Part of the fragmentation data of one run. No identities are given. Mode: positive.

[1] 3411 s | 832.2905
strong (>30%): 773.5208
medium (5-30%): 772.6809 649.5697 755.3036 647.6290 774.2064 814.8783
weak (<5%): 355.0620 183.9943 813.7828

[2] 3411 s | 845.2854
strong (>30%): 184.0723
medium (5-30%): 146.9812 704.5707 785.5426 662.5550 786.5461 164.0064 640.5666 644.2835 210.9828

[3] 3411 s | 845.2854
strong (>30%): 785.6139 786.5735
medium (5-30%): 703.5919 801.5804 660.6298 704.5861 826.6954 827.7074 802.5747
weak (<5%): 784.9658

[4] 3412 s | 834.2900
strong (>30%): 775.5685
medium (5-30%): 651.5758 774.6094 183.9969 649.5906
weak (<5%): 776.6284 791.5808 747.5454 355.1018 445.1353

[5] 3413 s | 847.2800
strong (>30%): 787.5588 706.6560 788.5607
medium (5-30%): 184.0095 705.6821 663.5576 664.6125 829.7618 828.8671 707.7494

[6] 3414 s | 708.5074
strong (>30%): 551.3264 607.3891 495.2640
medium (5-30%): 663.4509 184.0724
weak (<5%): 439.2014 185.0761

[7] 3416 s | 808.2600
strong (>30%): 184.0723 237.0780 146.9811 239.0746 625.5110 238.0785
medium (5-30%): 603.5299 624.5633 240.0762 749.4993

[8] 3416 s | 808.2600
strong (>30%): 749.5302 759.2344
medium (5-30%): 748.6328 625.5527 758.5604 183.9558 667.6157 239.0767 237.0238
weak (<5%): 790.6650

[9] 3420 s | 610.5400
strong (>30%): 355.0683
medium (5-30%): 221.0834 285.0082 299.0603 281.0498 415.0349 149.0440 283.2615 239.0939 400.9824

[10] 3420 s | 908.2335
strong (>30%): 285.0083 355.0681 299.0603 359.0269 281.0498 225.0417 341.0164 149.0442
medium (5-30%): 223.0623 266.9978

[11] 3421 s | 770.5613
strong (>30%): 184.0723
medium (5-30%): 629.5459 146.9811 341.3034
weak (<5%): 164.0075 565.5162 587.4987 95.0852 120.9656 607.5546

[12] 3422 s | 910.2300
strong (>30%): 355.0679 357.0663 356.0693 299.0609 359.0265 285.0085
medium (5-30%): 223.0632 281.0495 343.0147 341.0182

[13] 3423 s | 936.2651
strong (>30%): 371.1018 445.0669 877.7469 917.8644 341.0971 876.8551 355.0827 519.5442
medium (5-30%): 429.0497 542.2303

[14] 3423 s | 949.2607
strong (>30%): 931.8887
medium (5-30%): 890.1396 728.3784 692.6714 931.0358 839.8840 914.5557 737.8652 391.3685 511.2980

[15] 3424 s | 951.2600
strong (>30%): 932.9257 848.7119 341.2661 809.3352 933.7108 703.5542 531.7158 910.8201 665.4550 887.8925

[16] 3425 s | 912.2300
strong (>30%): 357.0664 355.0688 356.0695 285.0080 361.0247 287.0058 359.0331 301.0586 358.0671
medium (5-30%): 299.0618

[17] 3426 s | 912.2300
strong (>30%): 447.0917 373.0596 431.1720 357.0277 448.0926 372.0397 355.0383 342.9485 356.0596 371.0578

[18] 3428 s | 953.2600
strong (>30%): 935.0831 911.0490 935.7648 679.0433 669.2115 757.7882 577.4720 534.3779 921.5814 839.8772

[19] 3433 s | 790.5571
strong (>30%): 184.0724
medium (5-30%): 649.5130 262.2519 264.2675 385.2724 164.0075 185.0761 605.5469 186.0768 120.9657

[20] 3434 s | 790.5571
strong (>30%): 605.6250
medium (5-30%): 406.3500 747.6005 649.5865 610.6534 184.0682 385.3044 772.6714
weak (<5%): 628.6768 506.3188

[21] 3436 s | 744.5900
strong (>30%): 184.0260 603.5924
medium (5-30%): 684.5574 685.5824 504.3796
weak (<5%): 604.2808 480.3776

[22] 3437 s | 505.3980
strong (>30%): 487.4629 460.4239
medium (5-30%): 488.4594 442.3619 417.1071 445.3757 446.3907 283.1158 281.1578 447.4510

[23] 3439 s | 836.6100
strong (>30%): 651.5968 776.5922 183.9902
medium (5-30%): 777.5751 652.5520 775.5382 650.9728
weak (<5%): 653.5475 778.5858

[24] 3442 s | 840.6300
strong (>30%): 655.6165 184.0293
medium (5-30%): 185.0207 782.6965 781.6567
weak (<5%): 186.0384 780.7209 822.7190 556.3277 793.7491

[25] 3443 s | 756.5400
strong (>30%): 697.4885
medium (5-30%): 615.5967 573.5084
weak (<5%): 365.2406 392.2776 393.2787 364.2590 738.6217 483.3737 551.5580

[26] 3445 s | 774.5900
strong (>30%): 183.9849 731.5067 236.9932 633.5878
medium (5-30%): 371.0405 650.6123 390.2609 355.0956 311.0403 651.6395

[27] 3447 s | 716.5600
strong (>30%): 378.2867 364.2508
medium (5-30%): 339.2769 698.5887 353.3265 575.5214
weak (<5%): 378.9420 392.2861 350.3316 404.2910

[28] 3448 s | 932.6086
strong (>30%): 914.8136 627.6089 872.8074
medium (5-30%): 874.7504 770.6849 735.6538 869.8892 756.6433 747.6382 889.7085

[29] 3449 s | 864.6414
strong (>30%): 183.9769
medium (5-30%): 782.7220 679.6184 805.6638 846.6709
weak (<5%): 804.6604 582.4211

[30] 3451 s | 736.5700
strong (>30%): 184.0724
medium (5-30%): 185.0761 186.0768
weak (<5%): 124.9993 266.2832

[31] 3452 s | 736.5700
strong (>30%): 183.9948 184.9968
medium (5-30%): 186.0089

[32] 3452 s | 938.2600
strong (>30%): 371.2400 877.8690 878.7893 445.1812 921.1337 341.0442
medium (5-30%): 677.5911 429.2372 431.1580 355.0737

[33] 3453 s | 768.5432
strong (>30%): 627.6190 709.5994 725.5757
medium (5-30%): 708.8188
weak (<5%): 184.0758 710.5225

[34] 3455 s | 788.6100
strong (>30%): 183.9760
medium (5-30%): 184.9534 745.5220
weak (<5%): 186.0421 729.4797 647.6293 769.7477 770.7511

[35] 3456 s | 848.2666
strong (>30%): 790.6055 371.0760 372.0504
medium (5-30%): 183.9815 446.0879 355.0450 445.0790 707.6978 356.0411 708.7371

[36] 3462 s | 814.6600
strong (>30%): 184.0724
medium (5-30%): 185.0760 186.0768
weak (<5%): 124.9993

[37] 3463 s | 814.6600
strong (>30%): 183.9848 629.5836 184.9956
medium (5-30%): 796.7191 186.0056 673.6121 771.5398
weak (<5%): 756.6490 795.6771 755.5508

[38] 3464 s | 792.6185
strong (>30%): 184.0724 651.5295
medium (5-30%): 792.6287 164.0077 185.0761 146.9812 120.9658 733.5095 629.5465 186.0770

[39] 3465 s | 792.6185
strong (>30%): 651.5751
medium (5-30%): 607.6132 733.5270 749.5809 406.3171 774.6475
weak (<5%): 404.2919 184.0094 432.3641 734.6996

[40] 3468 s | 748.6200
strong (>30%): 184.0429
medium (5-30%): 184.9660 624.6595 607.6028 185.9998
weak (<5%): 364.2539 730.5906

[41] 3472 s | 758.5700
strong (>30%): 183.9826 698.5411 699.5071
medium (5-30%): 617.6350 574.5654 697.5800 575.5424 502.9995
weak (<5%): 281.0102 740.6724

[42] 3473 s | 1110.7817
strong (>30%): 624.6901 948.7465
medium (5-30%): 606.7328 786.7356 1011.7040 1092.5862 1052.5364
weak (<5%): 577.3901 1022.8761 1050.8168

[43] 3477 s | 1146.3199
strong (>30%): 1111.2180 429.1060 355.0962
medium (5-30%): 503.1463 341.0353 281.0679 445.1592 1110.0264 371.2067
weak (<5%): 577.1178

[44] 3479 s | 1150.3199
strong (>30%): 1115.2318
medium (5-30%): 1114.0961 431.2159 429.0972 355.1429 357.1486 430.3088 432.1175 373.2725 356.2271

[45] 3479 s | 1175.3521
strong (>30%): 355.0984 429.0990 1113.1356 430.1285 445.2751 431.0898 356.1210 281.0658
medium (5-30%): 446.1516 447.1620

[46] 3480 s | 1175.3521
strong (>30%): 429.1641 355.0198 430.1003 356.1117 1112.4036 281.1263 445.1663
medium (5-30%): 504.2017 341.1176 503.1880

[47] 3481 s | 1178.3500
strong (>30%): 357.1534 431.1183 1115.4054 447.2162 429.1452 432.1279 430.1421 356.1452 505.1431 373.1769

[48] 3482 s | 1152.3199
strong (>30%): 651.5455 720.5719 214.2510 1138.1952 719.7891 468.9452 417.6897 737.0808 1120.0205 230.8195

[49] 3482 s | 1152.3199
strong (>30%): 1117.4491 1116.5931
medium (5-30%): 431.1822 1101.2166 355.0622 433.2387 432.1382 343.1227 357.2157 358.1758

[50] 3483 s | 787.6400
strong (>30%): 184.0677
medium (5-30%): 185.0273 769.6798 728.6064
weak (<5%): 727.6727 186.0850

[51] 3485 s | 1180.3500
strong (>30%): 1117.3081 431.2051 357.0236 355.2026 433.1562 342.7719 267.0841
medium (5-30%): 429.1575 358.1175 430.1551

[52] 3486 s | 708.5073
strong (>30%): 551.3257 495.2636 607.3882
medium (5-30%): 184.0723 663.4500 439.2006
weak (<5%): 185.0763

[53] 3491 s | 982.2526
strong (>30%): 355.0666 445.1962 371.0707 429.1525 281.0558 341.0052 965.0516 519.1222
medium (5-30%): 375.3163 963.8661

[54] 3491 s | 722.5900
strong (>30%): 184.0725
medium (5-30%): 185.0762 186.0769 598.5512
weak (<5%): 124.9994

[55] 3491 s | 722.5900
strong (>30%): 184.0057 598.5967 184.9984
medium (5-30%): 185.9944
weak (<5%): 705.5157

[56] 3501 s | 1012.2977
strong (>30%): 963.0833 429.1755 503.1484 355.0867 281.0666 977.3917
medium (5-30%): 341.0928 371.1701 445.1270 267.0029

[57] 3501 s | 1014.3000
strong (>30%): 965.1316
medium (5-30%): 979.2649 429.2638 431.2595 505.1624 504.1882 430.3274 503.2932 356.2227 817.2427

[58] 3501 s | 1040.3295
strong (>30%): 503.1155 429.1593 281.0902 355.0697 445.1989
medium (5-30%): 341.0623 963.2343 977.3881 324.9765 371.1162

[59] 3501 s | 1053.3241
strong (>30%): 1035.1263 1035.9019 714.2806 1022.0942 978.8359 635.7443 748.5430
medium (5-30%): 625.6079 1005.9414 523.5980

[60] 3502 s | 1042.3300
strong (>30%): 429.0933 431.1527 355.1646 430.1617 965.4730 505.1667 979.3234 357.0466 504.1795 281.1485

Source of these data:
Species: Mus musculus
Instrument: LTQ Orbitrap Velos
Preparation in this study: MPLEx chloroform/methanol extraction of homogenized lung; lipid (organic) phase analyzed by LC-MS/MS on LTQ Orbitrap Velos, positive mode.
Sample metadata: material: lung; time: 4 days; method: lipidomics LC-MS/MS positive mode, LTQ Orbitrap Velos
Dataset: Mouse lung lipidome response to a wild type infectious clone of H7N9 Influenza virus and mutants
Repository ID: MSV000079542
